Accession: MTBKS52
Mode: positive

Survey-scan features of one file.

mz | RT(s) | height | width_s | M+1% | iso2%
729.501 | 854 | 2.9e1 | 7 | - | -
385.202 | 855 | 5.5e1 | 6 | 41 | -
101.509 | 855 | 1.5e1 | 7 | - | -
383.198 | 855 | 1.3e1 | 5 | - | -
739.443 | 855 | 2.0e1 | 7 | - | -
814.383 | 855 | 1.5e1 | 6 | - | -
244.889 | 855 | 1.5e1 | 4 | - | -
386.200 | 856 | 2.1e1 | 5 | - | -
352.332 | 856 | 1.6e1 | 3 | - | -
117.966 | 856 | 1.2e1 | 6 | - | -
433.255 | 856 | 3.2e1 | 5 | - | -
263.241 | 856 | 2.3e1 | 6 | - | -
570.462 | 856 | 2.0e1 | 7 | - | -
672.438 | 857 | 2.9e1 | 6 | 69 | -
573.399 | 857 | 3.7e1 | 4 | - | -
317.219 | 857 | 2.2e1 | 5 | - | -
619.446 | 857 | 1.6e1 | 3 | - | -
398.244 | 857 | 1.2e1 | 3 | - | -
158.977 | 858 | 1.5e1 | 4 | - | -
615.413 | 858 | 5.6e1 | 5 | - | -
186.986 | 858 | 3.2e1 | 8 | - | -
597.405 | 858 | 3.1e1 | 3 | - | -
142.994 | 859 | 1.8e1 | 4 | - | -
313.918 | 860 | 1.4e1 | 9 | - | -
140.998 | 861 | 4.7e1 | 11 | - | -
487.361 | 861 | 1.5e1 | 5 | - | -
154.981 | 862 | 1.8e1 | 4 | - | -
144.988 | 862 | 1.6e1 | 8 | - | -
183.964 | 862 | 1.0e1 | 4 | - | -
186.983 | 863 | 3.6e1 | 10 | - | -
223.999 | 863 | 3.5e1 | 5 | - | -
243.895 | 863 | 5.6e1 | 6 | - | -
145.959 | 863 | 3.3e1 | 11 | - | -
141.962 | 863 | 3.3e1 | 4 | - | -
114.080 | 864 | 1.2e1 | 5 | - | -
422.389 | 864 | 1.8e1 | 4 | - | -
101.014 | 865 | 1.2e1 | 9 | - | -
613.235 | 866 | 1.8e1 | 4 | - | -
141.000 | 867 | 4.8e1 | 6 | - | -
137.968 | 867 | 1.2e1 | 3 | - | -
417.252 | 867 | 1.1e1 | 5 | - | -
326.167 | 868 | 1.7e1 | 7 | - | -
125.978 | 868 | 1.2e1 | 3 | - | -
367.197 | 869 | 5.7e1 | 4 | - | -
369.191 | 869 | 2.1e1 | 4 | - | -
114.076 | 869 | 1.4e1 | 9 | - | -
117.967 | 869 | 1.4e1 | 4 | - | -
620.631 | 869 | 1.2e1 | 5 | - | -
154.969 | 870 | 2.0e1 | 3 | - | -
245.883 | 870 | 2.3e1 | 6 | - | -
101.074 | 871 | 2.6e1 | 22 | - | -
715.202 | 871 | 1.1e1 | 9 | - | -
142.992 | 872 | 2.7e1 | 8 | - | -
144.983 | 872 | 2.0e1 | 8 | - | -
245.887 | 873 | 2.7e1 | 8 | - | -
144.987 | 873 | 2.6e1 | 11 | - | -
101.010 | 873 | 1.2e1 | 6 | - | -
566.582 | 873 | 1.4e1 | 4 | - | -
117.967 | 874 | 1.4e1 | 4 | - | -
223.997 | 874 | 3.6e1 | 4 | - | -
639.140 | 874 | 1.6e1 | 4 | - | -
223.994 | 875 | 3.9e1 | 15 | - | -
186.987 | 875 | 3.1e1 | 7 | - | -
313.914 | 875 | 1.2e1 | 6 | - | -
115.966 | 875 | 2.5e1 | 8 | - | -
286.914 | 875 | 1.4e1 | 6 | - | -
506.261 | 876 | 1.4e1 | 3 | - | -
526.552 | 876 | 1.2e1 | 5 | - | -
582.609 | 876 | 1.1e1 | 4 | - | -
141.962 | 876 | 3.0e1 | 11 | - | -
284.919 | 876 | 2.2e1 | 3 | - | -
270.609 | 876 | 1.3e1 | 4 | - | -
494.479 | 877 | 1.7e1 | 6 | - | -
467.275 | 877 | 1.6e1 | 4 | - | -
634.652 | 877 | 1.2e1 | 3 | - | -
165.996 | 877 | 1.3e1 | 4 | - | -
574.543 | 877 | 1.2e1 | 3 | - | -
483.279 | 878 | 3.3e1 | 4 | - | -
241.892 | 878 | 2.3e1 | 4 | - | -
622.628 | 878 | 1.2e1 | 5 | - | -
101.012 | 878 | 1.2e1 | 11 | - | -
682.376 | 879 | 3.0e1 | 5 | - | -
186.983 | 879 | 3.3e1 | 7 | - | -
541.191 | 879 | 3.2e1 | 6 | - | -
668.378 | 879 | 2.1e1 | 4 | - | -
529.394 | 880 | 2.9e1 | 6 | - | -
726.487 | 880 | 1.8e1 | 5 | - | -
782.252 | 880 | 1.5e1 | 3 | - | -
580.579 | 880 | 1.3e1 | 4 | - | -
137.969 | 880 | 1.1e1 | 4 | - | -
738.394 | 880 | 4.2e1 | 4 | - | -
636.321 | 880 | 3.5e1 | 3 | - | -
368.627 | 880 | 1.8e1 | 5 | - | -
536.530 | 880 | 1.1e1 | 4 | - | -
613.236 | 881 | 3.1e1 | 5 | - | -
732.440 | 881 | 1.3e1 | 3 | - | -
100.959 | 881 | 1.2e1 | 5 | - | -
548.505 | 881 | 1.1e1 | 5 | - | -
448.266 | 881 | 5.9e1 | 8 | - | -
433.235 | 881 | 1.7e1 | 5 | - | -
